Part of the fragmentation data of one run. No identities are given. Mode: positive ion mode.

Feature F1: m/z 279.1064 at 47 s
173.0437	999
279.1040	579
99.0047	298
149.0228	140
139.0744	131
232.0615	100
191.0813	99
271.0695	94
225.9724	90
233.1299	90

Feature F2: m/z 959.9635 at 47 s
959.9686	999
568.1063	203
161.0554	198
957.9872	195
453.9530	189
342.9290	184
537.7701	167
291.0779	159
789.9747	145
937.9934	142

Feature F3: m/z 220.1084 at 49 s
176.1203	999
220.1119	280
203.0914	225
167.1078	216
115.0725	163
132.0964	154
95.0602	133
162.0825	113
175.0844	94
180.0191	94

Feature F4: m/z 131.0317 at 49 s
131.0318	999
115.0570	120

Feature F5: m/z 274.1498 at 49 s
91.0396	999
75.0457	269
166.1084	181
255.0980	100
255.2327	90
250.9127	88
107.0710	85
100.0767	82
198.0830	82
274.1489	79

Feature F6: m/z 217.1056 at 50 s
217.1086	999
133.0195	186
199.0590	175
201.1160	154
173.1228	136
193.9881	131
135.1168	129
183.0203	120
183.1059	113
199.1384	113

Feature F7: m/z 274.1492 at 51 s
91.0390	999
223.0982	147
126.0773	137
146.0117	128
233.1483	109
257.2582	100
239.1605	92
109.0637	87
239.2007	84
255.1085	84

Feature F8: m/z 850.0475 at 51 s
807.9996	999
850.0416	698
809.0054	145
765.9512	94
563.9642	85
675.9715	79
388.9781	79
543.9679	77
369.9796	76
250.9370	71

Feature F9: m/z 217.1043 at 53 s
217.1066	999
201.1080	263
91.0585	135
173.0873	127
137.0600	123
198.1161	105
181.0912	101
215.0987	83

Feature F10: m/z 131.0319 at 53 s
131.0325	999
77.0246	267
113.0618	217
113.9816	176
90.0536	135
96.0429	55

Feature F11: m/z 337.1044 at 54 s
337.1094	999
130.0892	140
299.1233	120
91.0401	104
247.1043	102
279.0695	98
102.0564	91
319.2786	88
151.0698	83
335.2137	80

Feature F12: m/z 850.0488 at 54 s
808.0026	999
850.0490	454
809.0065	233
675.9927	163
810.0128	104
228.9154	100
765.9491	86
543.9625	76
359.9427	71
563.9661	64

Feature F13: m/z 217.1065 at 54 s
183.1037	999
123.0363	734
182.0878	607
194.9926	587
201.1316	578
159.1032	548
178.0473	519
176.9475	509
180.1371	480
177.9506	450

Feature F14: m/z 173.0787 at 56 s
173.0781	999
97.0635	149
131.0292	125
149.9808	107

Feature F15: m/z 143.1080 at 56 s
143.1061	999
125.0965	273
85.0662	55
96.0910	48
84.9565	45
107.0840	15

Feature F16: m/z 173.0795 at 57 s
173.0795	999
115.0751	152
155.0824	141
155.1100	134
133.0224	96
157.0737	40
153.9931	34
157.8232	20

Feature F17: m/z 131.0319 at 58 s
131.0309	999
112.9968	151
86.0964	101
113.0628	76

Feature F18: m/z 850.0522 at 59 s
807.9987	999
850.0472	418
809.0021	255
655.9866	95
451.9676	89
245.9379	73
675.9645	67
227.9257	58
246.9192	58
695.9965	54

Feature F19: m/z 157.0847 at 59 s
157.0822	999
139.0737	139

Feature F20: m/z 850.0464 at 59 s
808.0017	999
850.0502	339
809.0141	178
675.9813	95
245.9369	73
543.9632	56
583.9578	53
452.9491	48
359.9386	48
281.9448	40

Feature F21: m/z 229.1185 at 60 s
183.1151	999
118.0874	869
149.0575	584
211.1422	545
129.0491	480
209.1881	441
100.0740	435
97.0663	396
196.1749	389
171.0596	383

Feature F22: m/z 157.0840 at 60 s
157.0872	999
141.0928	272
124.9973	185
138.0901	182
102.0927	172

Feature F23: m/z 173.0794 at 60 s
173.0807	999
118.0485	170
156.0667	162
113.0646	157
139.0724	128
148.9769	118
157.0785	116
150.0123	91

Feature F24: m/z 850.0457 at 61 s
807.9996	999
850.0493	385
809.0104	244
675.9780	148
563.9531	86
451.9671	72
618.0146	55
244.0080	53
583.9588	53
236.9701	51

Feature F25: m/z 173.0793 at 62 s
173.0816	999
155.0750	168
131.0362	166
131.9998	128
130.9656	120
155.1063	118

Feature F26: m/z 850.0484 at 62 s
808.0012	999
850.0457	409
809.0031	242
675.9828	238
810.0003	123
635.9557	101
451.9481	95
765.9370	84
227.9302	80
319.9316	76

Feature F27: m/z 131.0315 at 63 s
131.0316	999
113.0590	367
99.0075	141
114.0491	122
86.0943	31

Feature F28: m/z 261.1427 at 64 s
126.9623	999
153.0124	972
243.0651	972
168.0731	959
95.0806	920
149.0100	906
189.0270	773
159.0854	759
165.0998	746
185.1494	733

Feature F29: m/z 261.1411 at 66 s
261.1447	999
132.1083	393
199.0332	235
99.0814	213
180.1027	201
227.2392	182
245.0898	176
219.0411	155
99.0400	152
107.0725	145

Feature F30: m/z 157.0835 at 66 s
157.0833	999
128.0834	206
133.0124	183
139.0701	125
141.0207	96

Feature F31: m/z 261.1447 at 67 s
261.1473	999
220.9634	211
164.0869	208
130.0500	203
243.1005	185
244.1144	164
179.0719	156
132.0927	154
198.1110	146
107.0433	135

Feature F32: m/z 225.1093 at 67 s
225.1116	999
185.0453	210
143.1104	171
191.1131	140
207.0822	109
164.9710	48

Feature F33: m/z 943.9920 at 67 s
943.9962	999
227.0897	135
500.9751	135
689.8661	101
480.9354	97
316.9949	77
545.0824	70
687.1855	70
621.1866	68
936.3190	50

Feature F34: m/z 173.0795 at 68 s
173.0809	999
157.0806	312
154.1299	244
155.0657	226
90.0912	217
171.0852	119

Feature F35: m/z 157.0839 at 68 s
157.0828	999
95.0832	223
139.1086	162
97.0667	148

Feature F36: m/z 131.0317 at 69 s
131.0311	999
108.0415	306
113.0642	244
97.0308	210

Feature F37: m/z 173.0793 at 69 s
173.0786	999
139.0779	188
153.0028	180
139.1160	178
116.0722	154
155.0661	130
143.0706	128
131.0273	118
102.9678	116
155.1121	108

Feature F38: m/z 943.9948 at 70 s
943.9930	999
476.9415	138
297.1023	129
373.0797	127
413.1119	103
601.0839	103
939.7957	103
397.1441	98
801.9650	87
490.0120	80

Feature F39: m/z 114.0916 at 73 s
114.0913	999
113.9549	285
113.0964	227
114.0401	84

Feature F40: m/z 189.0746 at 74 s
146.0632	999
189.0734	559
147.0618	433
144.0801	302
171.0847	254
117.0696	242
165.9942	223
171.1034	220
171.0658	195
84.9609	176

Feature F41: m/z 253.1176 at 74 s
253.1180	999
235.1122	445
166.0875	312
109.0984	232
151.1508	204
133.0976	201
163.0441	201
236.1754	192
164.1023	186
212.0905	161

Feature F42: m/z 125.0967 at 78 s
125.0953	999
97.0676	331
110.0508	233

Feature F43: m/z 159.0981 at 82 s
97.9704	999
156.1414	666

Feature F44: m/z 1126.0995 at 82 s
205.0992	999
922.0162	384
188.0711	366
923.0271	126
206.0983	118
789.9764	42
209.1077	40
417.2361	38
431.9420	38
118.0673	37

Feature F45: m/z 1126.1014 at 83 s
205.0970	999
188.0705	265
922.0130	230
206.0996	143
189.0723	130
923.0120	69
146.0602	28
159.0965	24
425.0906	21
518.8505	21

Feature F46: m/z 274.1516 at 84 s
91.0397	999
129.1092	353
213.1445	353
138.0611	279
245.1746	270
143.0733	265
253.0734	265
193.1866	242
213.0703	223
217.0811	223

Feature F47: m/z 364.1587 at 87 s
167.0696	999
205.1008	605
188.0694	283
167.0357	255
359.1057	240
308.0868	227
163.0755	215
183.0988	197
205.0683	188
170.0585	181

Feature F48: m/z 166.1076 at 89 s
123.0860	999
84.0469	767
105.0315	524

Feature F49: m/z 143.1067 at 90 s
143.1084	999
125.0949	458
97.1000	92
107.0873	84
85.0646	46
75.0427	33
125.0543	28
126.1000	27

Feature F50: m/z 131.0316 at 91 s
131.0314	999
86.0986	103
102.0899	79
113.9676	67
90.9701	65
89.0545	60

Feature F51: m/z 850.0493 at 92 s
808.0013	999
850.0544	331
809.0076	205
675.9858	150
563.9664	85
339.9351	67
249.8994	65
299.9263	59
471.9601	57
245.9317	56

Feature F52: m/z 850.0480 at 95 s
808.0041	999
850.0520	643
809.0020	299
675.9849	270
563.9659	140
810.0018	96
228.9165	94
297.9263	84
583.9724	83
523.9549	82

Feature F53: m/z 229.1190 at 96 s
116.0720	999
213.1079	534
156.0833	515
143.0018	286
201.1282	242
121.0644	236
178.0504	236
183.1081	217
202.0426	199
165.0869	124

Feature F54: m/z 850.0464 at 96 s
808.0024	999
850.0501	322
808.9943	149
247.9277	81
359.9412	70
563.9805	69
675.9649	68
675.9985	66
237.9840	62
676.9877	62

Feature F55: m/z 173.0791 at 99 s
173.0754	999
139.0769	265
157.1595	221
148.9706	138
131.0260	95

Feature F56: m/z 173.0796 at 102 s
173.0800	999
155.1046	136
157.0861	126
109.1040	121
113.1033	113
132.1041	113

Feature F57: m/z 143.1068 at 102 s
143.1082	999
84.9602	107
81.0725	85
133.9735	64
130.1015	60
107.0871	51
109.0281	40
125.0937	38

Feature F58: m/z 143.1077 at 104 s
143.1058	999
125.0982	173

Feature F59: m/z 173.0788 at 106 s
173.0799	999
155.0704	365
131.0910	170
156.1075	160
169.0353	143
95.0816	121
155.1543	72
97.0605	30

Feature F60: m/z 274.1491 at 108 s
91.0394	999
230.1363	550
167.0724	517
153.0922	496
148.0985	482
166.1128	462
216.9623	394
128.0725	387
241.1540	380
137.0671	374

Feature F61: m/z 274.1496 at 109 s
91.0417	999
239.0741	651
259.1572	633
173.0850	624
172.0703	580
165.0962	526
220.1451	526
257.2182	508
164.1451	490
184.1313	490

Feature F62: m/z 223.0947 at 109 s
223.0911	999
189.0543	292
98.9821	288
149.0228	240
111.0233	232
207.1102	228
191.0284	204
163.9011	100

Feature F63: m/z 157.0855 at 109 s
157.0839	999
75.0427	324
95.0097	120

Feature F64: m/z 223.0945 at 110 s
223.0973	999
79.0197	94
177.0523	83
195.1252	68
161.0318	66
141.9588	59
205.1234	54

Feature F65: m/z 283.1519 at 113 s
283.1502	999
249.1564	222
247.2453	190
193.0844	143
100.0812	137
183.1335	133
167.1114	131
183.1066	127
267.1544	127
237.1168	125

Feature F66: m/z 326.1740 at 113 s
326.1702	999
156.0768	369
315.1844	230
236.1794	199
185.0826	180
217.0820	176
167.1046	167
212.1489	167
289.1430	167
227.1862	158

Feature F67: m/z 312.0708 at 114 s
236.0499	999
186.0190	676
261.2350	656
266.1937	626
205.0853	535
275.1335	515
293.2162	464
294.1893	434
211.0982	424
310.1570	424

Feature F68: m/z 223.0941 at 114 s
223.0912	999
187.0987	117
176.1456	114
176.0691	88
181.0102	84
182.9845	79
167.0794	73

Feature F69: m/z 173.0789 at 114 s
173.0782	999
127.0733	152
155.1089	100
137.0587	98
131.9947	81
131.0812	44
150.0257	42

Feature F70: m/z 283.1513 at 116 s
283.1481	999
125.1308	202
230.1244	186
223.0935	183
170.0901	174
139.0441	172
171.1339	167
265.1397	136
253.9643	132
241.0269	127

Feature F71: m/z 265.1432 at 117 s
247.1328	999
155.1113	708
213.1111	669
224.0978	559
141.1276	480
139.0482	448
167.0722	441
246.1603	433
223.0879	393
158.1079	378

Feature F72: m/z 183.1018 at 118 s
183.1036	999
165.0928	324
159.9681	279
141.9607	129
125.0590	111
156.1133	84
109.1024	78
107.0847	75
88.9296	72
110.0749	69

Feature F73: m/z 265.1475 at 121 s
265.1450	999
120.0796	247
123.0431	202
177.1135	202
249.1145	171
249.2268	161
247.0952	159
93.0732	146
157.1002	144
247.1332	144

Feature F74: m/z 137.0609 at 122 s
137.0595	999
109.0993	108

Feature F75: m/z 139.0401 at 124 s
139.0396	999
97.0660	222
111.0775	187
121.0356	48

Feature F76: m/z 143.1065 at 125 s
125.0962	999
143.1077	678

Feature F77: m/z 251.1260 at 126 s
251.1280	999
235.1375	96
175.0873	74
217.1033	74
113.0629	69
101.0588	57
161.1325	57
171.0294	53
194.0326	51
186.1243	49

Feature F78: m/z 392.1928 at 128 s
213.1116	999
149.0258	482
211.0971	310
167.0682	231
227.1086	190
205.0913	187
171.0632	178
177.0559	166
329.1577	155
207.0334	146

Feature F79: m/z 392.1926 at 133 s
213.1122	999
167.0726	355
195.1051	145
145.0549	130
204.0561	99
163.0847	96
295.0677	90
341.1987	90
195.0818	89
280.1627	85

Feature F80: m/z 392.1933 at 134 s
213.1118	999
167.0708	383
213.0728	135
180.0894	120
195.1017	120
163.0747	117
197.0848	111
214.1194	98
248.1844	97
188.0719	93

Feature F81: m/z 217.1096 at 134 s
217.1057	999
183.1000	550
101.0678	390
182.0927	289
198.1486	275
162.1440	247
181.0935	247
198.1791	247
95.0818	238
199.1027	225

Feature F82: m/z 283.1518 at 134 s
283.1508	999
239.1523	410
281.1484	405
265.1422	240
249.1511	237
237.1154	234
252.2365	234
210.0958	229
213.1927	198
97.1042	195

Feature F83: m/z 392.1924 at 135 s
213.1126	999
167.0667	318
163.0748	206
149.0217	197
195.0981	179
214.1148	174
193.0911	117
180.0860	101
207.0610	101
346.2108	96

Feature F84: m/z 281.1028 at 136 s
263.0938	999
191.0753	930
185.0818	804
264.1249	653
209.0816	638
265.1472	604
95.0846	487
149.0180	468
222.1520	443
219.0675	399

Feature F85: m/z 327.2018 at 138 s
327.2064	999
177.1148	341
325.1602	332
239.1467	254
137.1149	187
232.0614	151
184.0556	146
209.0824	142
309.1620	137
166.0495	127

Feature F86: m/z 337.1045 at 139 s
337.1091	999
87.0443	138
219.0791	127
319.1698	103
153.0886	94
321.1707	94
237.0843	89
123.0263	85
185.1243	85
253.0445	75

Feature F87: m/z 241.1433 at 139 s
241.1405	999
205.1968	185
135.0838	132
176.1221	121
223.1201	104
167.1042	99
205.1240	92
163.1101	87
161.1294	76
181.1174	76

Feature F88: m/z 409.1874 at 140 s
409.1850	999
407.1846	159
183.1257	94
407.2253	92
393.2032	89
330.0981	81
235.0941	73
123.1162	70
272.1188	64
116.0698	61

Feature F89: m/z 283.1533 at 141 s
283.1504	999
247.1311	190
281.1380	155
265.1540	145
267.1590	144
177.1654	80
149.0772	79
167.0745	79
197.0134	79
213.0992	77

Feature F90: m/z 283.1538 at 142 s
281.1418	999
265.1388	603
126.0031	491
261.2439	467
249.1489	437
225.1113	367
99.0423	355
175.1216	337
127.0719	331
137.0538	331

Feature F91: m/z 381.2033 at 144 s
379.1404	999
324.1664	979
361.1869	949
170.0816	747
215.1393	747
181.0513	706
207.0713	646
294.1490	636
271.1953	626
110.0681	616

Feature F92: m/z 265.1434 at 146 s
265.1457	999
249.1151	325
205.0832	293
203.1064	270
187.1082	264
159.0771	243
95.0522	231
207.0980	217
205.1121	202
157.0645	196

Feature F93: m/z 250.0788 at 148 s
189.0894	999
87.0451	622
107.0461	524
117.0912	508
87.0820	426
184.0570	388
188.0848	388
163.0818	371
215.1288	371
231.1037	360

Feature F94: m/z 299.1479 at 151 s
245.1232	999
203.0765	872
191.1096	865
299.1516	751
297.1643	691
203.1056	623
263.1328	533
264.1456	379
185.0583	355
206.1053	319

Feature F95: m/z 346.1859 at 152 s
149.0954	999
107.0495	667
215.1108	304
149.0586	220
275.1322	199
181.0880	194
145.0531	184
157.0896	180
165.0934	179
205.0595	179

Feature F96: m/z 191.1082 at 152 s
149.0598	999
191.1068	721
173.0950	511
167.9790	182
131.0444	169
145.0666	141
121.0662	112
99.0786	111
161.0970	99
149.9516	97

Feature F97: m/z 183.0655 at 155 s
183.0625	999
155.0673	402
123.0467	397
173.0821	200
140.0488	141
95.0467	121
159.9701	121
125.0641	119
166.1243	117
136.0962	116

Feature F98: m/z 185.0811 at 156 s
185.0824	999
170.0584	526
153.0522	202
171.0623	134
125.0570	110
154.0612	108
155.0359	80
95.0810	74
169.0494	70
86.0917	64

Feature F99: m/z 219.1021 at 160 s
219.0988	999
189.0893	503
174.0653	495
190.0924	150
109.1032	133
147.0796	111
175.0788	107
201.0897	104
140.0040	97
169.0656	85

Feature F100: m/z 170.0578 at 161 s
170.0571	999
143.1042	682
155.0358	393
146.9618	257
125.0981	249
156.0373	213

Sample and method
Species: Homo sapiens
Mass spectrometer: maXis
Study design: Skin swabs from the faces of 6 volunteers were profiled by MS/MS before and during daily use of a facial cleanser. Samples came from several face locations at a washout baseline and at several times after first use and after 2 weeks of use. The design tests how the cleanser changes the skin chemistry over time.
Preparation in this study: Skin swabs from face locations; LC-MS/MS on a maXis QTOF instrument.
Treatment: Colgate facial cleanser
Material: facial skin swab
Time: day 1, 8 hours after first use
Study: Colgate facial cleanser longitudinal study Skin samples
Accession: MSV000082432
